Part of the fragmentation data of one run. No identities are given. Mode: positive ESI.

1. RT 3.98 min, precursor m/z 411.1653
107.075(11), 111.078(8), 155.105(8), 209.132(12), 211.224(10), 225.081(13), 228.142(9), 249.158(14), 250.125(13), 259.136(8), 289.197(7), 291.123(11), 293.178(8), 314.119(10), 323.251(9), 329.204(10), 334.167(9), 337.226(8), 351.115(13), 353.150(9), 409.187(17), 411.160(100)

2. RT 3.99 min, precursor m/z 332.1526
105.007(11), 105.042(18), 149.062(100), 150.063(50), 150.101(18), 152.017(12), 154.098(9), 168.102(14), 170.117(30), 172.134(16), 188.097(10), 188.125(31), 189.145(12), 193.123(10), 197.014(11), 259.206(12), 273.127(10), 297.247(11), 303.126(11), 312.239(18), 330.232(8), 330.266(23)

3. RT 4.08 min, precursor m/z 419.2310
105.033(27), 149.063(25), 164.961(35), 183.136(41), 205.092(28), 215.064(28), 227.131(53), 229.194(33), 232.121(35), 234.094(27), 241.075(26), 245.142(32), 251.068(33), 261.109(60), 300.135(36), 317.127(30), 383.206(33), 387.153(26), 401.217(54), 402.214(25), 417.137(25), 419.235(100)

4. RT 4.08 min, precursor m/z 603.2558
261.039(3), 261.111(29), 262.110(4), 365.136(100), 365.211(5), 366.140(17), 367.106(2), 367.148(2), 367.230(3), 369.217(3)

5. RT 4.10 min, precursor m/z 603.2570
128.106(2), 158.087(3), 168.061(2), 233.108(2), 239.131(3), 261.108(42), 262.111(5), 264.124(2), 278.191(3), 281.043(2), 313.106(4), 350.219(2), 364.183(2), 365.136(100), 365.211(3), 366.141(32), 366.197(2), 367.144(6), 368.188(2), 524.229(2), 568.313(2), 583.334(2)

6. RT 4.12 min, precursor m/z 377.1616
105.035(35), 160.994(38), 178.970(7), 178.993(13), 197.014(28), 215.030(11), 229.073(9), 237.015(8), 237.043(14), 253.036(11), 258.100(100), 259.112(7), 277.062(19), 277.084(12), 283.184(7), 293.078(8), 295.085(50), 296.068(8), 296.094(9), 313.061(12), 313.096(17), 314.092(9)

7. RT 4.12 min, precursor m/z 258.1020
105.035(28), 117.090(17), 160.991(57), 163.077(75), 164.078(50), 165.021(11), 179.000(53), 196.969(18), 197.014(66), 198.999(11), 215.023(100), 216.017(11), 216.035(28), 219.035(17), 231.090(11), 237.039(12), 240.082(11), 240.131(82), 241.234(10), 249.055(14), 253.019(10), 256.258(12)

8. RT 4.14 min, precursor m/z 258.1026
89.069(100), 99.045(53), 118.071(34), 123.103(52), 163.074(46), 164.081(46), 170.120(49), 182.105(48), 197.003(57), 214.973(53), 221.189(56), 223.156(36), 225.147(51), 239.200(42), 240.130(65), 241.171(45), 241.200(67), 243.093(17), 245.074(59), 247.724(51), 248.096(39), 256.248(45)

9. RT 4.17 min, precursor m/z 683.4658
165.098(10), 235.088(10), 269.112(12), 313.169(10), 337.101(16), 338.111(14), 339.111(13), 353.152(22), 353.231(100), 354.206(14), 354.238(21), 365.134(44), 366.138(30), 367.144(31), 369.131(13), 369.179(9), 369.208(12), 387.208(17), 443.187(23), 445.280(13), 495.796(11), 681.102(10)

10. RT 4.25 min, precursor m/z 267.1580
99.017(11), 109.048(5), 151.042(12), 160.049(4), 163.033(6), 171.090(11), 179.096(10), 184.072(11), 190.144(8), 207.146(6), 215.025(6), 243.096(5), 249.155(8), 265.216(12), 267.158(100)

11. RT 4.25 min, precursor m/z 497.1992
175.112(11), 191.088(6), 236.072(5), 259.014(5), 259.092(24), 260.093(9), 261.069(16), 261.109(100), 262.119(12), 267.053(6), 317.142(7), 322.176(5), 337.097(5), 377.161(16), 437.148(7), 437.184(13), 438.145(6), 438.176(6), 443.258(5), 479.327(5), 495.283(6), 497.193(72)

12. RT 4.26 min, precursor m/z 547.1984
185.129(4), 191.069(4), 209.076(3), 233.083(16), 233.146(4), 261.087(4), 307.186(8), 331.160(5), 337.010(7), 337.106(100), 337.210(5), 338.111(22), 339.100(5), 347.165(4), 376.260(5), 385.208(4), 401.196(4), 459.195(3), 471.007(4), 479.153(4), 479.187(4), 545.398(4)

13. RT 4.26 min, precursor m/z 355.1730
99.044(13), 105.062(15), 131.087(15), 133.111(21), 141.060(15), 168.170(18), 175.114(20), 176.039(13), 176.118(13), 193.140(14), 207.035(15), 222.043(16), 225.173(14), 235.134(100), 236.126(22), 240.039(13), 258.164(15), 303.150(13), 319.110(13), 336.187(20), 353.141(16), 353.185(21)

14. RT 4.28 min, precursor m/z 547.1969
170.085(3), 175.085(3), 203.127(4), 212.082(3), 218.184(3), 233.065(7), 233.085(12), 261.118(3), 295.093(4), 301.169(3), 307.180(3), 308.179(3), 326.063(4), 337.105(100), 337.253(4), 338.107(23), 339.073(3), 381.124(4), 393.073(3), 413.212(3), 486.343(4), 545.238(3)

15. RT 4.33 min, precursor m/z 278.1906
117.069(48), 133.095(83), 135.052(56), 157.021(71), 157.087(100), 171.045(80), 186.097(47), 189.126(59), 194.085(53), 209.152(53), 218.105(99), 227.096(75), 231.048(87), 233.072(84), 234.139(52), 236.144(77), 249.880(24)

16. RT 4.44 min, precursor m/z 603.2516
91.058(5), 133.091(7), 168.091(6), 183.114(8), 208.939(7), 243.108(7), 259.100(5), 261.070(6), 261.116(11), 271.168(7), 272.235(6), 275.193(6), 336.191(10), 337.077(12), 351.148(8), 364.972(5), 365.133(100), 366.133(40), 367.137(6), 515.138(6), 566.302(6), 585.500(7)

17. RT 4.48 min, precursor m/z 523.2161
119.074(5), 122.069(6), 137.106(5), 139.084(8), 143.105(6), 168.975(5), 177.122(6), 201.043(5), 201.132(11), 207.125(6), 310.184(6), 319.243(5), 335.209(8), 343.128(7), 367.168(5), 403.171(12), 463.197(28), 464.193(6), 521.282(11), 521.320(10), 521.345(9), 523.209(100)

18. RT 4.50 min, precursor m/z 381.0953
96.082(15), 135.122(14), 159.081(18), 212.152(13), 213.096(12), 224.090(15), 233.080(28), 237.082(16), 249.075(17), 251.121(12), 279.256(12), 291.184(14), 293.178(16), 299.122(13), 315.189(12), 321.129(13), 335.181(16), 345.215(12), 365.188(12), 379.193(22), 379.301(20), 381.097(100)

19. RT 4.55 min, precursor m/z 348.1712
98.063(67), 99.079(61), 105.008(70), 105.035(94), 135.076(68), 149.055(90), 152.149(65), 208.092(72), 215.013(65), 216.011(55), 225.067(55), 226.145(100), 227.127(78), 227.149(68), 257.190(55), 263.079(80), 268.138(59), 281.079(94), 285.159(78), 329.197(58), 330.157(83), 332.169(68)

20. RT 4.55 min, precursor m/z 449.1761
147.015(5), 149.035(4), 149.133(5), 175.110(5), 179.012(5), 188.058(5), 209.068(5), 226.051(4), 229.038(5), 229.070(11), 241.115(5), 245.135(6), 265.130(5), 276.148(4), 278.178(5), 306.201(4), 369.188(5), 393.122(5), 429.228(6), 446.291(5), 447.219(10), 449.178(100)

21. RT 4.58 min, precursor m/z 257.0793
105.021(50), 117.086(46), 137.137(44), 163.058(35), 163.079(86), 164.062(100), 229.053(43), 239.122(34), 240.091(40), 240.190(32), 247.121(44)

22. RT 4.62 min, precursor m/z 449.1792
99.045(21), 121.011(21), 133.109(18), 141.128(16), 157.099(21), 241.127(16), 255.092(15), 259.158(15), 291.221(26), 363.202(21), 372.187(16), 377.140(18), 390.214(17), 415.236(21), 432.198(24), 446.215(17), 447.101(15), 447.210(32), 447.237(42), 447.274(31), 447.322(23), 449.180(100)

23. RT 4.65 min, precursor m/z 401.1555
163.073(27), 187.080(19), 189.117(35), 203.064(28), 209.080(22), 214.223(22), 217.078(19), 233.081(30), 249.060(24), 250.143(30), 254.238(22), 271.123(18), 283.204(22), 285.159(30), 298.210(29), 331.220(19), 340.156(18), 364.160(18), 365.268(24), 383.231(28), 399.241(22), 401.152(100)

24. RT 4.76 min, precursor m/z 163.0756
105.035(33), 125.135(3), 139.024(11), 163.078(100)

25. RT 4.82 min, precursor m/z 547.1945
105.002(4), 127.114(4), 219.144(4), 233.076(14), 261.112(4), 269.151(5), 301.209(5), 329.094(4), 330.020(4), 337.008(8), 337.106(100), 338.079(6), 338.104(5), 339.227(4), 351.209(5), 369.242(4), 411.138(4), 429.170(4), 509.368(6), 511.229(4), 545.302(4), 545.330(5)

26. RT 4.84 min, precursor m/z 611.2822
133.136(3), 160.999(6), 173.077(3), 175.104(4), 219.089(3), 251.152(3), 265.143(4), 269.142(4), 318.159(4), 329.129(3), 339.121(3), 348.199(3), 365.037(4), 365.137(100), 366.135(30), 367.105(3), 367.140(7), 387.206(4), 479.201(5), 609.217(8), 609.258(24), 609.306(4)

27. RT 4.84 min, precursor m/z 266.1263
99.081(79), 109.067(53), 109.101(89), 141.128(77), 163.076(100), 165.084(67), 187.043(43), 211.097(51), 214.993(21), 219.083(51), 237.055(81), 247.099(76), 247.167(71), 247.203(76), 247.237(60), 248.144(65)

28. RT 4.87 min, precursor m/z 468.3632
121.071(15), 139.063(9), 159.108(10), 165.092(13), 172.117(13), 186.094(11), 187.029(10), 233.086(12), 236.202(13), 245.114(13), 261.005(13), 261.105(30), 293.210(12), 312.206(12), 330.201(11), 337.106(9), 363.123(9), 408.203(10), 466.212(14), 466.302(11), 466.350(10), 468.363(100)

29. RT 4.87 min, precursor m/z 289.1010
104.999(91), 199.095(93), 217.064(71), 245.168(57), 251.187(88), 252.192(71), 254.195(100), 268.062(66), 269.209(61)

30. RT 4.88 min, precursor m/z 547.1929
113.092(7), 123.084(4), 193.123(4), 220.154(4), 227.146(4), 233.074(21), 235.023(5), 239.090(4), 247.135(4), 261.105(8), 266.095(4), 306.186(4), 326.003(4), 332.146(4), 333.194(4), 337.032(6), 337.103(100), 338.077(10), 338.117(10), 339.035(4), 544.342(4), 545.245(4)

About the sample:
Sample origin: Homo sapiens
Instrument: maXis
Study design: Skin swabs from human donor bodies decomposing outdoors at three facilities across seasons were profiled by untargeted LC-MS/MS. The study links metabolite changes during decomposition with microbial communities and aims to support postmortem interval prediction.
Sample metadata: method: reverse phase C18, positive ESI, maXis II; material: skin swab; extract: 80% methanol; clinical group: deceased; treatment: decomposition of donor body outdoors
Dataset: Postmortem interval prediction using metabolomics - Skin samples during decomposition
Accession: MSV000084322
